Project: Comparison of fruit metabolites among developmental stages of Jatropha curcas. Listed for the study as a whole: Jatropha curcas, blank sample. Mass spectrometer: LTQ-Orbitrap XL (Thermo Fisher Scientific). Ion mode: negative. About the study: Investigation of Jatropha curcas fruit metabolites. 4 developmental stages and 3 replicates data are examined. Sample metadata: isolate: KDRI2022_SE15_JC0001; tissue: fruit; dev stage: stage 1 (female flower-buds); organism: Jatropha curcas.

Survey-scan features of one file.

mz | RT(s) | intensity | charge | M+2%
222.956 | 123 | 6.8e5 | - | -
264.967 | 171 | 1.1e6 | - | -
162.953 | 272 | 1.2e6 | - | -
636.045 | 279 | 1.9e5 | - | -
638.041 | 279 | 1.4e5 | - | -
332.942 | 281 | 5.9e5 | 1 | 85
322.941 | 281 | 1.4e5 | - | -
576.062 | 285 | 1.0e6 | 1 | 31
446.922 | 285 | 5.5e5 | 1 | 82
560.900 | 285 | 2.1e5 | 1 | 106
450.916 | 285 | 1.6e5 | - | -
246.959 | 285 | 1.4e5 | - | -
262.930 | 286 | 1.9e5 | - | -
690.042 | 288 | 3.2e5 | 1 | 38
658.892 | 291 | 2.0e5 | - | -
817.863 | 291 | 1.9e5 | 2 | -
602.401 | 294 | 2.8e5 | 2 | -
789.368 | 294 | 1.9e5 | 1 | -
842.859 | 294 | 1.8e5 | 2 | -
944.841 | 294 | 1.6e5 | - | -
132.981 | 294 | 1.6e5 | - | -
920.846 | 294 | 1.5e5 | - | -
588.901 | 296 | 1.0e6 | - | -
901.849 | 296 | 3.3e5 | - | -
672.390 | 296 | 3.0e5 | - | -
544.911 | 296 | 2.8e5 | - | -
816.863 | 296 | 2.3e5 | 2 | -
772.872 | 296 | 2.2e5 | 2 | -
957.840 | 296 | 2.0e5 | - | -
1016.329 | 296 | 1.9e5 | 2 | -
874.853 | 296 | 1.9e5 | - | -
1017.829 | 296 | 1.7e5 | - | -
675.387 | 296 | 1.6e5 | - | -
946.341 | 296 | 1.6e5 | 2 | -
390.941 | 296 | 1.4e5 | - | -
501.419 | 297 | 4.1e5 | - | -
557.909 | 297 | 2.9e5 | - | -
831.362 | 297 | 2.8e5 | 1 | -
615.400 | 297 | 2.8e5 | - | -
732.876 | 297 | 2.7e5 | 1 | -
716.382 | 297 | 2.3e5 | 2 | -
659.891 | 297 | 2.0e5 | 1 | -
614.899 | 299 | 1.2e6 | - | -
615.900 | 299 | 1.0e6 | 2 | -
616.896 | 299 | 8.4e5 | 1 | 20
728.879 | 299 | 5.2e5 | 2 | -
958.839 | 299 | 4.5e5 | - | -
786.869 | 299 | 3.3e5 | 2 | -
244.964 | 299 | 2.5e5 | 1 | -
758.875 | 299 | 2.1e5 | 2 | -
959.339 | 299 | 1.9e5 | - | -
921.179 | 299 | 1.8e5 | 1 | -
1130.811 | 299 | 1.5e5 | 1 | -
845.192 | 299 | 1.5e5 | 3 | -
1075.818 | 299 | 1.4e5 | - | -
587.905 | 301 | 1.1e6 | - | -
729.880 | 301 | 8.0e5 | 2 | -
558.909 | 301 | 7.2e5 | 2 | -
589.902 | 301 | 5.6e5 | 1 | -
672.889 | 301 | 5.5e5 | 2 | -
959.838 | 301 | 4.6e5 | - | -
502.418 | 301 | 4.6e5 | 1 | -
731.378 | 301 | 4.0e5 | 2 | -
558.409 | 301 | 3.2e5 | - | -
788.868 | 301 | 3.1e5 | 1 | -
902.348 | 301 | 2.8e5 | 2 | -
545.411 | 301 | 2.7e5 | 2 | -
702.882 | 301 | 2.6e5 | - | -
700.884 | 301 | 2.4e5 | - | -
601.901 | 301 | 2.4e5 | - | -
644.894 | 301 | 2.2e5 | 2 | -
900.850 | 301 | 2.2e5 | 2 | -
543.911 | 301 | 2.2e5 | - | -
588.403 | 301 | 2.1e5 | - | -
671.889 | 301 | 2.1e5 | - | -
589.402 | 301 | 2.1e5 | - | -
960.338 | 301 | 2.0e5 | 1 | -
1072.820 | 301 | 2.0e5 | - | -
883.519 | 301 | 1.7e5 | 1 | -
987.835 | 301 | 1.5e5 | - | -
944.342 | 301 | 1.4e5 | - | -
503.917 | 302 | 1.1e6 | - | -
730.878 | 302 | 9.9e5 | 1 | -
844.859 | 302 | 6.3e5 | 2 | -
390.934 | 302 | 5.0e5 | - | -
504.913 | 302 | 4.7e5 | - | -
674.887 | 302 | 4.2e5 | 1 | -
559.910 | 302 | 4.2e5 | 2 | -
843.859 | 302 | 3.7e5 | 2 | -
773.871 | 302 | 2.9e5 | 2 | -
831.861 | 302 | 2.6e5 | 2 | -
701.885 | 302 | 2.5e5 | 2 | -
887.352 | 302 | 2.5e5 | 2 | -
617.398 | 302 | 2.4e5 | 1 | -
703.883 | 302 | 2.0e5 | - | -
1002.831 | 302 | 1.9e5 | 1 | -
587.405 | 302 | 1.9e5 | - | -
829.862 | 302 | 1.8e5 | 2 | -
530.913 | 302 | 1.8e5 | 2 | -
600.902 | 302 | 1.7e5 | 2 | -
872.855 | 302 | 1.7e5 | 2 | -
561.908 | 302 | 1.6e5 | - | -
815.865 | 302 | 1.6e5 | 2 | -
660.390 | 302 | 1.6e5 | 2 | -
715.882 | 302 | 1.6e5 | - | -
958.340 | 302 | 1.6e5 | - | -
658.392 | 302 | 1.6e5 | - | -
988.834 | 302 | 1.5e5 | 1 | -
717.881 | 302 | 1.5e5 | - | -
476.918 | 302 | 1.5e5 | - | -
945.341 | 302 | 1.5e5 | 2 | -
130.984 | 304 | 1.3e6 | 1 | -
276.954 | 304 | 4.1e5 | - | -
590.898 | 304 | 2.5e5 | - | -
544.412 | 304 | 2.5e5 | - | -
560.907 | 304 | 2.4e5 | - | -
102.989 | 304 | 1.9e5 | - | -
1015.829 | 304 | 1.8e5 | - | -
303.912 | 305 | 1.7e5 | - | -
336.833 | 310 | 1.3e6 | - | -
164.935 | 310 | 9.8e5 | 1 | 13
450.813 | 310 | 9.0e5 | - | -
302.882 | 310 | 5.9e5 | - | -
502.775 | 310 | 5.4e5 | - | -
284.871 | 310 | 3.5e5 | - | -
452.811 | 310 | 3.5e5 | - | -
136.940 | 310 | 2.0e5 | - | -
384.904 | 310 | 1.5e5 | - | -
325.848 | 312 | 6.8e5 | - | -
382.839 | 312 | 6.5e5 | 1 | 25
276.865 | 312 | 3.7e5 | - | -
566.005 | 312 | 2.8e5 | - | -
457.888 | 314 | 8.3e5 | 1 | 18
160.956 | 314 | 6.3e5 | - | -
532.767 | 314 | 4.8e5 | - | -
216.897 | 314 | 4.0e5 | - | -
577.825 | 314 | 3.0e5 | 1 | 46
534.764 | 314 | 1.9e5 | - | -
761.940 | 314 | 1.7e5 | - | -
265.880 | 314 | 1.5e5 | - | -
436.865 | 314 | 1.4e5 | - | -
435.919 | 315 | 9.9e5 | - | -
438.999 | 315 | 9.2e5 | - | -
338.988 | 315 | 5.9e5 | - | -
536.966 | 315 | 5.4e5 | - | -
1197.646 | 315 | 5.3e5 | 1 | 33
558.936 | 315 | 4.9e5 | - | -
656.903 | 315 | 3.4e5 | - | -
555.855 | 315 | 2.9e5 | - | -
711.355 | 315 | 2.9e5 | 1 | -
436.955 | 315 | 2.4e5 | - | -
582.024 | 315 | 2.3e5 | - | -
424.984 | 315 | 1.4e5 | - | -
196.923 | 317 | 1.2e6 | - | -
316.929 | 317 | 1.0e6 | 1 | 61
927.286 | 317 | 6.3e5 | 1 | -
264.967 | 317 | 3.6e5 | - | -
162.954 | 317 | 3.4e5 | - | -
266.964 | 317 | 2.8e5 | - | -
294.890 | 317 | 2.5e5 | - | -
222.956 | 317 | 2.4e5 | - | -
196.931 | 317 | 2.0e5 | - | -
195.927 | 317 | 1.7e5 | - | -
216.909 | 319 | 1.3e6 | - | -
597.106 | 319 | 1.1e6 | 1 | -
428.817 | 319 | 9.5e5 | - | -
314.876 | 319 | 6.2e5 | - | -
695.073 | 319 | 5.7e5 | - | -
476.955 | 319 | 2.2e5 | - | -
440.927 | 319 | 2.1e5 | - | -
300.870 | 321 | 1.0e6 | - | -
352.832 | 321 | 8.1e5 | - | -
234.879 | 321 | 4.2e5 | - | -
406.762 | 322 | 7.4e5 | - | -
182.919 | 322 | 4.8e5 | - | -
376.782 | 322 | 3.4e5 | - | -
182.917 | 322 | 2.8e5 | - | -
318.843 | 322 | 2.2e5 | - | -
484.024 | 322 | 2.1e5 | - | -
286.864 | 324 | 8.4e5 | - | -
248.908 | 324 | 7.3e5 | - | -
370.826 | 324 | 7.1e5 | - | -
392.756 | 324 | 5.1e5 | - | -
266.881 | 324 | 3.1e5 | - | -
348.844 | 324 | 2.1e5 | - | -
554.722 | 326 | 9.0e5 | - | -
638.683 | 326 | 6.9e5 | - | -
388.798 | 326 | 5.2e5 | - | -
454.787 | 326 | 5.1e5 | - | -
622.709 | 326 | 4.9e5 | - | -
538.748 | 326 | 4.8e5 | - | -
304.837 | 326 | 4.5e5 | - | -
722.644 | 326 | 4.3e5 | - | -
472.759 | 326 | 4.0e5 | - | -
706.671 | 326 | 3.8e5 | - | -
640.681 | 326 | 3.4e5 | - | -
806.605 | 326 | 3.3e5 | - | -
556.720 | 326 | 3.2e5 | - | -
790.632 | 326 | 3.1e5 | - | -
724.642 | 326 | 3.0e5 | - | -
890.567 | 326 | 2.7e5 | - | -
874.595 | 326 | 2.4e5 | - | -
540.746 | 326 | 1.9e5 | - | -
792.629 | 326 | 1.7e5 | - | -
960.556 | 326 | 1.6e5 | - | -
1044.516 | 326 | 1.4e5 | - | -
432.063 | 328 | 2.5e5 | - | -
302.923 | 328 | 2.0e5 | - | -
768.701 | 328 | 1.5e5 | - | -
448.830 | 329 | 1.1e6 | - | -
532.792 | 329 | 9.3e5 | 1 | 37
196.947 | 329 | 9.1e5 | - | -
426.945 | 329 | 7.7e5 | - | -
616.753 | 329 | 7.6e5 | 1 | 46
700.714 | 329 | 6.9e5 | - | -
784.675 | 329 | 5.3e5 | - | -
886.609 | 329 | 5.3e5 | 1 | 31
868.637 | 329 | 4.4e5 | - | -
632.823 | 329 | 3.2e5 | - | -
702.712 | 329 | 3.1e5 | - | -
870.635 | 329 | 3.0e5 | - | -
952.598 | 329 | 3.0e5 | - | -
450.829 | 329 | 2.8e5 | - | -
786.674 | 329 | 2.5e5 | - | -
552.761 | 329 | 2.2e5 | - | -
954.596 | 329 | 2.0e5 | - | -
1038.557 | 329 | 1.9e5 | - | -
1036.559 | 329 | 1.9e5 | - | -
548.861 | 329 | 1.8e5 | - | -
464.900 | 329 | 1.7e5 | - | -
793.662 | 329 | 1.6e5 | - | -
1120.521 | 329 | 1.4e5 | - | -
709.700 | 329 | 1.4e5 | - | -
716.688 | 331 | 1.3e6 | 1 | 61
333.059 | 331 | 9.0e5 | - | -
800.649 | 331 | 8.9e5 | 1 | 68
342.983 | 331 | 7.5e5 | - | -
884.611 | 331 | 7.1e5 | - | -
603.003 | 331 | 5.4e5 | - | -
241.012 | 331 | 5.3e5 | - | -
968.571 | 331 | 5.0e5 | 1 | 84
510.906 | 331 | 4.3e5 | - | -
716.784 | 331 | 2.9e5 | - | -
545.969 | 331 | 2.8e5 | - | -
594.867 | 331 | 2.6e5 | - | -
1052.533 | 331 | 2.6e5 | - | -
1054.530 | 331 | 2.3e5 | - | -
629.931 | 331 | 2.3e5 | - | -
800.745 | 331 | 2.1e5 | - | -
675.707 | 331 | 2.0e5 | - | -
1138.492 | 331 | 1.8e5 | - | -
636.723 | 331 | 1.7e5 | - | -
720.683 | 331 | 1.7e5 | - | -
468.800 | 331 | 1.6e5 | - | -
674.707 | 331 | 1.6e5 | - | -
759.668 | 331 | 1.5e5 | - | -
384.839 | 331 | 1.5e5 | - | -
1136.493 | 331 | 1.5e5 | - | -
804.645 | 331 | 1.5e5 | - | -
668.904 | 331 | 1.5e5 | - | -
508.014 | 331 | 1.5e5 | - | -
302.135 | 333 | 5.7e5 | - | -
340.091 | 333 | 4.7e5 | - | -
424.052 | 333 | 3.8e5 | - | -
462.008 | 333 | 1.9e5 | - | -
1060.496 | 333 | 1.8e5 | - | -
797.853 | 333 | 1.4e5 | - | -
722.654 | 335 | 8.5e5 | 1 | 41
638.693 | 335 | 7.1e5 | - | -
806.615 | 335 | 5.6e5 | 1 | 46
684.698 | 335 | 4.1e5 | - | -
332.879 | 335 | 3.8e5 | - | -
416.840 | 335 | 3.8e5 | - | -
890.577 | 335 | 3.6e5 | - | -
640.690 | 335 | 3.0e5 | - | -
892.574 | 335 | 2.6e5 | - | -
974.534 | 335 | 2.3e5 | - | -
706.679 | 335 | 2.3e5 | - | -
976.532 | 335 | 2.1e5 | - | -
584.763 | 335 | 1.6e5 | - | -
1058.500 | 335 | 1.5e5 | - | -
568.747 | 336 | 1.2e6 | - | -
266.890 | 336 | 1.0e6 | - | -
278.907 | 336 | 8.7e5 | - | -
368.835 | 336 | 8.5e5 | - | -
600.737 | 336 | 8.4e5 | - | -
606.703 | 336 | 7.9e5 | - | -
652.708 | 336 | 7.8e5 | - | -
182.929 | 336 | 6.9e5 | - | -
690.664 | 336 | 6.7e5 | - | -
554.731 | 336 | 6.0e5 | - | -
774.625 | 336 | 5.7e5 | - | -
522.741 | 336 | 5.7e5 | - | -
470.770 | 336 | 5.6e5 | - | -
518.774 | 336 | 5.3e5 | - | -
386.809 | 336 | 4.6e5 | - | -
570.745 | 336 | 4.4e5 | - | -
310.897 | 336 | 4.2e5 | - | -
302.848 | 336 | 3.3e5 | - | -
736.670 | 336 | 3.2e5 | - | -
602.735 | 336 | 3.1e5 | - | -
248.918 | 336 | 3.1e5 | - | -
556.729 | 336 | 2.5e5 | - | -
622.718 | 336 | 2.3e5 | - | -
538.756 | 336 | 2.2e5 | - | -
164.957 | 336 | 2.0e5 | - | -
454.795 | 336 | 1.9e5 | - | -
472.768 | 336 | 1.9e5 | - | -
686.696 | 336 | 1.7e5 | - | -
944.546 | 336 | 1.4e5 | - | -
388.807 | 336 | 1.4e5 | - | -
226.936 | 338 | 3.2e5 | - | -
154.062 | 338 | 2.8e5 | - | -
286.853 | 340 | 8.9e5 | - | -
254.863 | 340 | 7.3e5 | - | -
120.928 | 340 | 7.2e5 | - | -
244.834 | 342 | 5.1e5 | - | -
209.081 | 342 | 4.7e5 | - | -
172.899 | 342 | 4.7e5 | - | -
306.835 | 342 | 3.3e5 | - | -
298.994 | 342 | 3.2e5 | - | -
320.764 | 342 | 2.2e5 | - | -
364.895 | 343 | 9.4e5 | - | -
362.897 | 343 | 8.9e5 | - | -
424.897 | 343 | 5.5e5 | - | -
104.035 | 343 | 4.5e5 | - | -
426.895 | 343 | 3.3e5 | - | -
384.078 | 343 | 2.8e5 | - | -
486.898 | 343 | 2.7e5 | - | -
268.879 | 343 | 2.6e5 | - | -
245.057 | 343 | 2.2e5 | - | -
307.058 | 343 | 1.4e5 | - | -
416.916 | 345 | 3.4e5 | - | -
418.913 | 345 | 2.9e5 | - | -
292.959 | 345 | 2.4e5 | - | -
131.046 | 345 | 2.4e5 | - | -
282.963 | 345 | 1.7e5 | - | -
162.921 | 347 | 9.8e5 | - | -
267.963 | 347 | 7.8e5 | - | -
205.963 | 347 | 6.6e5 | - | -
412.965 | 347 | 5.8e5 | - | -
277.023 | 347 | 5.0e5 | - | -
259.022 | 347 | 4.7e5 | - | -
528.165 | 347 | 4.6e5 | 1 | -
342.984 | 347 | 3.5e5 | - | -
575.078 | 347 | 3.4e5 | - | -
164.918 | 347 | 2.7e5 | - | -
214.049 | 347 | 1.8e5 | - | -
207.960 | 347 | 1.7e5 | - | -
259.981 | 348 | 8.0e5 | - | -
147.030 | 348 | 7.1e5 | - | -
365.939 | 348 | 5.9e5 | - | -
375.010 | 348 | 4.0e5 | - | -
457.096 | 348 | 3.3e5 | - | -
439.085 | 348 | 3.2e5 | - | -
446.079 | 348 | 2.9e5 | - | -
637.078 | 348 | 2.4e5 | - | -
265.067 | 348 | 2.2e5 | - | -
307.007 | 350 | 8.8e5 | - | -
224.921 | 350 | 7.6e5 | - | -
132.946 | 350 | 6.6e5 | - | -
330.879 | 350 | 3.3e5 | - | -
357.958 | 350 | 3.1e5 | - | -
288.996 | 350 | 3.1e5 | - | -
231.895 | 350 | 3.0e5 | - | -
327.984 | 350 | 2.5e5 | - | -
428.856 | 350 | 2.4e5 | - | -
735.055 | 350 | 2.4e5 | - | -
134.943 | 350 | 2.1e5 | - | -
208.962 | 350 | 1.9e5 | - | -
634.183 | 350 | 1.7e5 | - | -
404.984 | 350 | 1.7e5 | - | -
833.032 | 350 | 1.7e5 | - | -
463.916 | 350 | 1.6e5 | - | -
378.971 | 350 | 1.5e5 | - | -
656.144 | 350 | 1.5e5 | - | -
292.923 | 352 | 1.2e6 | - | -
322.897 | 352 | 6.6e5 | - | -
565.047 | 352 | 5.5e5 | 1 | -
697.099 | 352 | 5.3e5 | - | -
284.942 | 352 | 4.5e5 | - | -
629.096 | 352 | 3.9e5 | 1 | -
455.080 | 352 | 3.7e5 | - | -
134.993 | 352 | 3.5e5 | - | -
281.015 | 352 | 2.9e5 | - | -
110.985 | 352 | 2.9e5 | - | -
314.916 | 352 | 2.3e5 | - | -
341.015 | 352 | 2.2e5 | - | -
276.960 | 352 | 2.1e5 | - | -
390.900 | 352 | 1.8e5 | - | -
420.874 | 352 | 1.7e5 | - | -
385.945 | 352 | 1.6e5 | - | -
648.162 | 352 | 1.4e5 | - | -
355.088 | 353 | 1.0e6 | 1 | -
445.083 | 353 | 7.3e5 | - | -
453.064 | 353 | 5.4e5 | - | -
200.980 | 353 | 4.7e5 | - | -
367.064 | 353 | 2.7e5 | - | -
438.097 | 353 | 2.6e5 | - | -
727.073 | 353 | 2.5e5 | - | -
